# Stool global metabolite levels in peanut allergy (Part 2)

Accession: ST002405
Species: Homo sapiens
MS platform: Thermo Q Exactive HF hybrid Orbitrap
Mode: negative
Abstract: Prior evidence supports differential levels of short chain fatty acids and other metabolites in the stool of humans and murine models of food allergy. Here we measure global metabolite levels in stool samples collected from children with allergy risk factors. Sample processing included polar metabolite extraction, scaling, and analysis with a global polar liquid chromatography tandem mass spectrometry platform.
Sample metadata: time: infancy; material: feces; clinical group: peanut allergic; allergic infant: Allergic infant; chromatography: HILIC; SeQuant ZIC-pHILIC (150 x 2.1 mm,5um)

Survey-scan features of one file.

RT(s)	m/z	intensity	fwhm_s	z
439	206.1029	4.4e4	11	-
439	536.2362	4.4e4	8	-
441	158.0452	3.0e5	29	-
441	244.1302	1.5e5	49	-
441	133.0862	9.0e4	13	-
441	188.0560	8.1e4	15	-
441	187.0412	6.9e4	18	-
441	162.0657	5.6e4	10	-
441	108.0206	5.5e4	13	-
441	92.0205	5.1e4	18	-
441	133.0500	5.0e4	8	-
441	219.0877	4.3e4	11	-
442	93.0335	3.3e5	28	-
442	141.0661	8.2e4	15	-
442	194.5627	8.2e4	28	-
442	327.1004	8.0e4	21	-
442	327.1312	6.1e4	26	-
442	328.1511	5.9e4	21	-
442	229.1473	5.6e4	16	-
442	580.1995	5.5e4	25	-
442	250.0953	4.8e4	8	-
442	89.0539	4.4e4	18	-
442	89.0142	4.2e4	15	-
444	113.0348	1.1e5	16	-
444	74.9927	4.6e4	11	-
445	184.0722	2.2e5	19	-
445	95.9791	5.9e4	16	-
445	91.0178	4.5e4	16	-
447	166.0537	2.2e5	34	-
447	390.1340	1.9e5	18	1
447	165.0219	1.7e5	21	-
447	174.0766	1.5e5	33	-
447	203.0669	9.1e4	29	-
447	389.1198	6.1e4	13	-
447	283.6272	4.6e4	15	-
447	331.1623	4.5e4	8	-
447	305.1160	4.5e4	23	-
448	228.0985	2.6e5	20	-
448	947.8607	1.0e5	45	-
448	298.1043	8.1e4	44	-
448	221.0663	7.9e4	20	-
448	357.0726	7.6e4	26	-
448	275.0707	6.2e4	28	-
448	123.9012	4.6e4	13	-
450	339.0930	2.6e5	43	-
450	180.0521	2.2e5	18	-
450	229.1448	1.9e5	26	-
450	165.0221	1.5e5	17	-
450	251.0646	1.2e5	28	-
450	231.0867	1.1e5	26	-
450	143.0343	1.1e5	38	-
450	409.1722	7.9e4	34	-
450	96.9687	7.5e4	13	-
450	162.0485	5.9e4	8	-
450	458.6731	4.7e4	12	-
450	280.6279	4.5e4	6	-
451	157.0556	8.8e4	23	-
451	194.5632	6.2e4	9	-
451	215.1397	5.8e4	16	-
451	114.0550	5.8e4	26	-
451	97.0282	4.6e4	6	-
452	128.0523	1.0e5	11	-
452	235.1698	5.6e4	17	-
452	88.0393	5.0e4	16	-
454	100.9846	3.3e5	87	-
454	304.6141	1.8e5	29	2
454	548.7042	1.5e5	21	1
454	87.0078	1.1e5	12	-
454	267.6142	1.1e5	12	2
454	150.0657	1.1e5	17	-
454	519.6964	8.8e4	26	-
454	90.9702	7.6e4	26	-
454	123.9880	5.4e4	8	-
454	500.2257	4.6e4	10	-
455	130.1139	3.2e5	11	1
455	141.0662	1.3e5	16	-
455	230.0797	1.0e5	21	-
455	536.2370	6.3e4	16	-
455	827.2670	6.3e4	18	-
455	213.0988	5.0e4	17	-
455	74.0317	4.8e4	29	-
455	233.1543	4.3e4	16	-
457	458.1707	8.6e4	14	-
457	359.1570	8.0e4	17	-
457	135.0442	7.4e4	13	-
459	519.1958	2.6e5	37	1
459	235.0390	2.1e5	24	-
459	215.0822	1.7e5	18	-
459	229.0206	1.6e5	11	-
459	290.1243	1.4e5	20	-
459	488.1818	1.0e5	32	2
459	219.0774	8.8e4	22	-
459	135.0654	8.3e4	22	-
459	301.1515	6.0e4	27	-
459	521.2362	5.7e4	22	-
459	129.0914	5.3e4	18	-
459	247.1065	5.2e4	22	-
459	479.1760	5.0e4	20	-
459	300.1200	4.7e4	8	-
461	126.0164	2.3e5	40	-
